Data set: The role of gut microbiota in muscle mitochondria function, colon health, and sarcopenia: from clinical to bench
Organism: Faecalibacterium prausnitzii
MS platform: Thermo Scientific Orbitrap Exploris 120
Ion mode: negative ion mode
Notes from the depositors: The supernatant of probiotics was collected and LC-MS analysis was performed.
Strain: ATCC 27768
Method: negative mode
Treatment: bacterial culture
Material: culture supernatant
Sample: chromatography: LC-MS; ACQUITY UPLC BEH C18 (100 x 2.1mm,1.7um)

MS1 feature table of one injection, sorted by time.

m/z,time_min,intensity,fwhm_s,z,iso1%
444.1,2.04,6.7e5,3,-,-
275.1,2.04,3.6e5,5,-,-
586.4,2.04,3.3e5,3,-,-
477.3,2.04,3.0e5,7,-,-
701.4,2.04,2.5e5,5,-,-
483.2,2.04,1.6e5,4,-,-
175.1,2.05,2.1e6,5,-,-
538.4,2.05,8.4e5,5,1,31
202.1,2.05,5.4e5,8,-,-
300.2,2.05,5.2e5,6,-,-
305.1,2.05,5.0e5,3,-,-
761.4,2.05,4.8e5,3,1,42
495.2,2.05,3.9e5,3,-,-
155.0,2.05,3.0e5,6,-,-
310.1,2.05,2.5e5,10,-,-
469.2,2.05,1.8e5,8,-,-
658.4,2.05,1.4e5,3,-,-
709.4,2.06,1.3e6,3,1,46
602.3,2.06,1.1e6,3,1,32
364.2,2.06,8.2e5,3,-,-
729.4,2.06,4.0e5,3,1,45
197.1,2.06,3.3e5,6,-,-
780.5,2.06,3.0e5,3,1,48
584.3,2.06,2.5e5,4,-,-
737.4,2.06,1.6e5,5,-,-
624.3,2.06,1.2e5,5,-,-
188.1,2.07,2.3e6,3,-,-
326.2,2.07,2.2e6,2,1,27
173.1,2.07,9.8e5,5,-,-
256.1,2.07,8.4e5,3,-,-
143.0,2.07,8.2e5,4,-,-
195.1,2.07,3.7e5,5,-,-
219.1,2.07,3.1e5,3,-,-
194.0,2.07,3.0e5,5,-,-
212.0,2.07,2.3e5,5,-,-
244.1,2.07,2.2e5,3,-,-
699.4,2.07,1.7e5,6,-,-
138.0,2.07,1.3e5,7,-,-
238.1,2.07,1.2e5,7,-,-
545.2,2.08,1.2e6,3,1,30
506.2,2.08,9.8e5,3,1,36
399.2,2.08,7.2e5,4,1,26
283.1,2.08,4.8e5,5,-,-
499.2,2.08,4.1e5,3,-,-
379.1,2.08,3.7e5,3,1,36
514.2,2.08,3.5e5,3,-,-
577.3,2.08,3.1e5,4,1,30
234.1,2.08,2.8e5,5,-,-
323.1,2.08,1.8e5,9,-,-
552.3,2.08,1.4e5,20,-,-
222.1,2.10,1.3e6,4,1,16
404.2,2.10,8.9e5,4,-,-
296.1,2.10,6.4e5,3,1,15
100.0,2.10,5.7e5,3,-,-
319.1,2.10,2.6e5,3,-,-
211.1,2.10,2.0e5,4,-,-
86.0,2.10,1.5e5,7,-,-
559.2,2.10,1.3e5,4,-,-
311.1,2.11,1.6e6,3,1,8
263.1,2.11,1.5e6,5,1,14
368.2,2.11,1.3e6,5,-,-
213.0,2.11,1.1e6,5,-,-
185.0,2.11,1.0e6,4,-,-
399.3,2.11,9.5e5,5,1,20
478.2,2.11,5.6e5,4,1,21
341.0,2.11,5.1e5,3,-,-
471.2,2.11,4.8e5,7,-,-
520.2,2.11,4.7e5,2,-,-
209.0,2.11,4.3e5,4,-,-
500.2,2.11,3.8e5,3,-,-
415.1,2.11,2.2e5,5,-,-
662.4,2.11,1.2e5,4,-,-
270.1,2.11,1.2e5,5,-,-
108.0,2.12,2.4e6,4,-,-
325.0,2.12,2.3e6,3,-,-
273.1,2.12,2.1e6,7,1,16
480.2,2.12,1.6e6,3,1,27
524.2,2.12,1.1e6,3,1,24
443.3,2.12,1.0e6,6,-,-
531.3,2.12,1.0e6,3,-,-
312.0,2.12,9.9e5,3,-,-
516.2,2.12,9.9e5,3,1,54
298.2,2.12,9.8e5,4,-,-
427.2,2.12,9.4e5,3,-,-
492.2,2.12,8.2e5,3,-,-
518.2,2.12,7.7e5,3,-,-
288.1,2.12,6.6e5,3,-,-
473.3,2.12,5.8e5,5,1,32
378.2,2.12,5.7e5,4,-,-
268.0,2.12,4.8e5,4,-,-
435.2,2.12,4.5e5,4,-,-
655.3,2.12,4.2e5,9,1,35
498.3,2.12,4.1e5,3,-,-
526.4,2.12,3.6e5,2,-,-
713.4,2.12,3.4e5,3,-,-
628.3,2.12,3.0e5,3,-,-
383.2,2.12,2.6e5,3,-,-
533.2,2.12,2.6e5,4,-,-
467.2,2.12,2.3e5,6,-,-
625.3,2.12,2.3e5,3,-,-
673.4,2.12,1.7e5,7,1,50
124.0,2.12,1.4e5,8,-,-
452.2,2.13,1.7e6,4,-,-
410.1,2.13,1.2e6,4,-,-
526.2,2.13,6.0e5,5,1,51
348.2,2.13,4.7e5,3,-,-
315.1,2.13,4.6e5,4,-,-
154.0,2.13,3.8e5,3,-,-
666.3,2.13,3.1e5,4,1,33
747.3,2.13,2.6e5,3,1,44
437.2,2.13,2.5e5,3,-,-
261.1,2.14,1.4e6,4,1,19
496.3,2.14,8.2e5,5,1,30
231.1,2.14,5.9e5,3,-,-
668.3,2.14,3.5e5,3,-,-
486.2,2.14,2.4e5,5,-,-
565.2,2.14,2.2e5,4,-,-
790.4,2.14,2.2e5,3,-,-
351.1,2.14,1.8e5,4,-,-
609.3,2.14,1.7e5,3,-,-
458.2,2.14,1.3e5,4,-,-
733.4,2.14,1.3e5,5,-,-
675.4,2.14,1.3e5,5,-,-
641.4,2.14,1.2e5,5,-,-
158.1,2.15,2.6e6,3,-,-
336.2,2.15,1.0e6,4,-,-
249.1,2.15,9.4e5,3,-,-
334.2,2.15,8.6e5,4,1,20
267.1,2.15,4.2e5,3,-,-
246.1,2.15,3.4e5,5,-,-
600.3,2.15,3.3e5,5,-,-
380.2,2.15,2.6e5,4,-,-
588.3,2.15,2.4e5,5,-,-
717.4,2.15,1.5e5,4,-,-
297.2,2.15,1.1e5,5,-,-
306.2,2.16,2.4e6,3,1,14
413.2,2.16,8.7e5,5,-,-
350.1,2.16,4.3e5,3,-,-
381.1,2.16,3.8e5,7,-,-
362.2,2.16,3.5e5,9,-,-
595.4,2.16,3.4e5,3,-,-
204.1,2.16,2.8e5,2,-,-
352.2,2.16,1.1e5,3,-,-
311.1,2.17,1.6e6,3,1,32
320.2,2.17,9.6e5,3,1,18
272.2,2.17,7.2e5,3,-,-
119.0,2.17,5.6e5,6,-,-
539.3,2.17,3.3e5,4,1,27
333.1,2.17,2.6e5,7,-,-
459.2,2.18,5.8e5,3,-,-
390.1,2.18,5.8e5,3,-,-
245.1,2.18,5.0e5,4,-,-
587.3,2.18,3.3e5,5,-,-
621.3,2.18,2.8e5,5,-,-
171.0,2.18,2.4e5,3,-,-
541.2,2.20,1.1e6,3,-,-
779.4,2.20,9.3e5,3,1,58
363.1,2.20,5.8e5,3,-,-
832.4,2.20,3.9e5,3,-,-
387.1,2.20,3.1e5,6,-,-
535.2,2.20,3.0e5,2,-,-
596.3,2.20,1.7e5,5,-,-
127.1,2.20,1.6e5,3,-,-
454.1,2.21,2.2e6,3,1,21
606.3,2.21,7.9e5,4,1,55
573.2,2.21,5.4e5,6,-,-
252.1,2.21,5.2e5,5,-,-
385.2,2.21,4.8e5,4,-,-
370.2,2.21,4.4e5,5,-,-
412.2,2.21,4.3e5,6,-,-
388.2,2.21,4.2e5,4,-,-
715.3,2.21,3.9e5,2,-,-
701.4,2.21,2.4e5,3,-,-
318.1,2.22,2.6e6,3,1,13
378.2,2.22,2.0e6,3,-,-
403.2,2.22,1.1e6,5,-,-
430.2,2.22,6.0e5,5,-,-
530.3,2.22,2.8e5,4,-,-
201.0,2.23,1.9e6,5,-,-
92.0,2.23,1.4e6,4,-,-
671.4,2.23,6.0e5,4,-,-
74.0,2.23,3.7e5,5,-,-
239.1,2.23,3.5e5,11,-,-
466.2,2.23,2.9e5,3,-,-
71.0,2.24,1.1e6,5,-,-
258.0,2.24,7.4e5,3,-,-
115.0,2.24,5.1e5,5,-,-
269.1,2.24,4.7e5,11,-,-
766.4,2.24,3.9e5,3,-,-
750.4,2.24,3.4e5,3,-,-
296.1,2.24,2.6e5,5,-,-
250.1,2.24,2.2e5,5,-,-
475.2,2.24,2.2e5,7,-,-
136.1,2.24,2.2e5,7,-,-
300.2,2.25,2.6e6,3,-,-
193.1,2.25,1.3e6,5,-,-
550.4,2.25,1.3e6,8,-,-
289.1,2.25,7.3e5,4,-,-
350.2,2.25,5.4e5,3,-,-
428.2,2.25,5.2e5,7,-,-
461.2,2.25,3.4e5,5,-,-
525.3,2.25,3.2e5,4,-,-
358.1,2.26,2.7e6,4,1,19
185.1,2.26,1.2e6,2,-,-
261.1,2.26,8.4e5,3,-,-
302.0,2.26,8.0e5,4,-,-
429.3,2.26,7.4e5,3,-,-
322.2,2.26,6.6e5,2,-,-
524.3,2.26,3.3e5,7,-,-
440.2,2.26,2.9e5,11,-,-
471.3,2.27,1.7e6,4,1,31
328.2,2.27,1.6e6,3,-,-
451.3,2.27,5.2e5,6,-,-
334.2,2.27,3.0e5,5,-,-
528.3,2.28,1.6e6,3,1,30
207.1,2.28,1.5e6,8,-,-
731.4,2.28,1.5e6,3,-,-
646.3,2.28,9.8e5,3,-,-
457.2,2.28,6.5e5,3,-,-
501.3,2.28,6.3e5,4,-,-
651.4,2.28,5.2e5,3,1,32
274.1,2.28,4.9e5,3,-,-
600.3,2.28,4.2e5,3,-,-
518.3,2.28,3.9e5,3,-,-
449.2,2.29,1.3e6,3,-,-
521.3,2.29,9.6e5,3,1,25
208.1,2.29,7.1e5,3,-,-
306.2,2.29,5.3e5,4,-,-
392.2,2.29,3.1e5,3,-,-
353.1,2.29,2.3e5,3,-,-
323.1,2.29,1.8e5,5,-,-
517.2,2.29,1.7e5,6,-,-
371.2,2.29,1.6e5,3,-,-
297.2,2.29,1.5e5,6,-,-
397.1,2.31,1.8e6,3,1,21
507.2,2.31,1.6e6,2,-,-
184.1,2.31,1.5e6,3,-,-
304.1,2.31,1.2e6,4,-,-
469.2,2.31,1.1e6,4,1,32
540.3,2.31,6.8e5,4,-,-
546.3,2.31,5.5e5,3,-,-
373.2,2.31,5.5e5,3,-,-
667.4,2.31,5.4e5,4,1,40
582.3,2.31,4.4e5,5,-,-
263.1,2.31,4.2e5,3,-,-
645.3,2.31,3.5e5,3,-,-
496.3,2.31,2.8e5,5,-,-
82.8,2.31,1.9e5,3,-,-
290.1,2.31,1.7e5,3,-,-
338.1,2.31,1.7e5,7,-,-
687.3,2.31,1.4e5,4,-,-
333.2,2.31,1.4e5,5,-,-
629.2,2.32,1.5e6,3,-,-
550.4,2.32,1.2e6,5,1,29
298.1,2.32,1.1e6,3,-,-
405.2,2.32,1.0e6,7,-,-
183.1,2.32,6.8e5,4,-,-
570.3,2.32,3.6e5,5,-,-
465.2,2.32,3.4e5,5,-,-
542.3,2.32,3.3e5,5,-,-
191.1,2.32,3.3e5,11,-,-
257.1,2.32,3.1e5,5,-,-
308.1,2.32,3.0e5,3,-,-
218.1,2.32,2.9e5,5,-,-
416.2,2.32,2.3e5,2,-,-
253.1,2.32,2.3e5,3,-,-
129.1,2.32,1.4e5,3,-,-
455.3,2.33,2.7e6,3,1,23
151.0,2.33,2.4e6,4,-,-
174.1,2.33,1.7e6,3,-,-
508.3,2.33,1.7e6,3,1,26
277.1,2.33,1.0e6,13,-,-
105.0,2.33,9.5e5,4,-,-
271.1,2.33,4.7e5,3,-,-
264.1,2.33,3.1e5,6,-,-
98.6,2.33,2.9e5,6,-,-
418.1,2.33,2.7e5,3,-,-
309.1,2.33,1.3e5,3,-,-
346.1,2.34,2.5e6,3,-,-
411.2,2.34,2.4e6,7,1,20
431.2,2.34,1.8e6,4,1,24
160.1,2.34,1.5e6,5,-,-
147.1,2.34,1.3e6,4,-,-
335.9,2.34,8.7e5,3,-,-
192.0,2.34,6.9e5,5,-,-
382.1,2.34,5.5e5,4,-,-
447.2,2.34,4.9e5,3,-,-
278.1,2.34,4.7e5,4,-,-
500.1,2.34,3.2e5,3,-,-
114.1,2.34,2.8e5,9,-,-
560.3,2.34,2.6e5,9,-,-
395.2,2.34,2.4e5,5,-,-
95.0,2.34,1.4e5,19,-,-
98.8,2.34,1.4e5,6,-,-
350.2,2.35,9.9e5,3,1,14
216.9,2.35,9.6e5,3,-,-
254.1,2.35,8.5e5,4,-,-
343.1,2.35,6.4e5,3,-,-
189.0,2.35,3.9e5,5,-,-
381.1,2.35,2.2e5,3,-,-
503.2,2.36,1.8e6,3,1,23
389.2,2.36,1.6e6,3,-,-
170.1,2.36,1.1e6,3,-,-
643.4,2.36,1.0e6,3,-,-
568.3,2.36,6.0e5,3,-,-
276.1,2.36,3.1e5,5,-,-
614.3,2.36,1.8e5,5,-,-
707.3,2.36,1.8e5,6,-,-
159.0,2.36,1.4e5,5,-,-
145.0,2.36,1.4e5,4,-,-
269.2,2.36,1.3e5,3,-,-
176.0,2.37,2.1e6,6,-,-
528.3,2.37,1.5e6,3,1,25
199.1,2.37,1.2e6,3,-,-
329.2,2.37,1.2e6,3,-,-
457.2,2.37,8.7e5,2,1,24
317.2,2.37,8.5e5,6,-,-
404.2,2.37,7.0e5,3,-,-
536.3,2.37,6.6e5,4,1,39
200.1,2.37,5.7e5,3,-,-
501.2,2.37,4.6e5,4,-,-
510.3,2.37,3.5e5,4,-,-
381.2,2.37,2.9e5,3,-,-
212.1,2.37,2.5e5,4,-,-
157.1,2.37,2.1e5,3,-,-
675.3,2.37,1.9e5,5,-,-
738.4,2.37,1.8e5,4,-,-
608.2,2.37,1.7e5,4,-,-
282.1,2.37,1.3e5,6,-,-
595.4,2.37,1.2e5,9,-,-
576.3,2.38,1.9e6,3,1,28
639.3,2.38,1.4e6,3,-,-
436.1,2.38,1.4e6,3,1,21
487.2,2.38,8.9e5,3,-,-
461.2,2.38,5.4e5,3,-,-
541.1,2.38,5.1e5,6,-,-
399.2,2.38,4.1e5,5,-,-
322.1,2.38,3.9e5,5,-,-
463.3,2.38,3.6e5,3,-,-
419.2,2.38,3.3e5,6,-,-
515.2,2.38,3.0e5,5,-,-
167.1,2.38,2.9e5,5,-,-
467.1,2.38,2.7e5,4,-,-
100.0,2.38,2.5e5,4,-,-
496.2,2.38,2.4e5,2,-,-
685.3,2.38,2.2e5,3,-,-
715.3,2.38,1.7e5,3,-,-
481.2,2.38,1.6e5,3,-,-
474.2,2.38,1.5e5,11,-,-
70.5,2.38,1.4e5,3,-,-
546.3,2.39,2.2e6,3,1,28
188.1,2.39,1.7e6,6,-,-
625.3,2.39,1.2e6,3,-,-
448.1,2.39,8.2e5,3,-,-
671.3,2.39,7.4e5,3,-,-
511.2,2.39,7.3e5,3,-,-
475.2,2.39,6.8e5,6,1,40
169.1,2.39,4.1e5,4,-,-
319.2,2.39,1.9e5,11,-,-
444.2,2.39,1.6e5,9,-,-
369.2,2.39,1.5e5,5,-,-
226.1,2.39,1.3e5,7,-,-
348.1,2.40,1.7e6,3,1,14
599.3,2.40,1.0e6,3,-,-
606.2,2.40,9.4e5,3,1,35
375.2,2.40,9.1e5,3,-,-
518.3,2.40,7.6e5,4,-,-
629.4,2.40,6.3e5,3,-,-
659.3,2.40,5.8e5,3,-,-
321.1,2.40,4.7e5,3,-,-
344.2,2.40,4.6e5,5,-,-
564.3,2.40,4.1e5,3,-,-
613.4,2.40,3.5e5,5,-,-
704.4,2.40,2.1e5,3,-,-
181.1,2.40,1.3e5,4,-,-
273.1,2.40,1.2e5,7,-,-
346.1,2.42,2.6e6,3,-,-
300.2,2.42,1.8e6,4,1,15
243.1,2.42,1.4e6,3,-,-
390.2,2.42,1.1e6,4,-,-
195.0,2.42,6.7e5,5,-,-
179.1,2.42,6.2e5,15,-,-
185.1,2.42,3.4e5,8,-,-
603.3,2.42,2.6e5,6,-,-
352.2,2.42,1.4e5,5,-,-
173.1,2.43,2.7e6,4,-,-
156.1,2.43,8.1e5,3,-,-
673.4,2.43,6.0e5,5,1,45
590.3,2.43,4.7e5,3,1,32
367.1,2.43,3.1e5,9,-,-
105.0,2.43,2.7e5,7,-,-
117.0,2.43,2.3e5,14,-,-
270.1,2.43,2.0e5,6,-,-
387.2,2.43,2.0e5,4,-,-
421.2,2.43,1.7e5,11,-,-
593.3,2.43,1.6e5,6,-,-
219.1,2.44,2.2e6,3,-,-
161.0,2.44,1.7e6,8,1,7
376.2,2.44,1.6e6,8,-,-
177.0,2.44,1.2e6,9,-,-
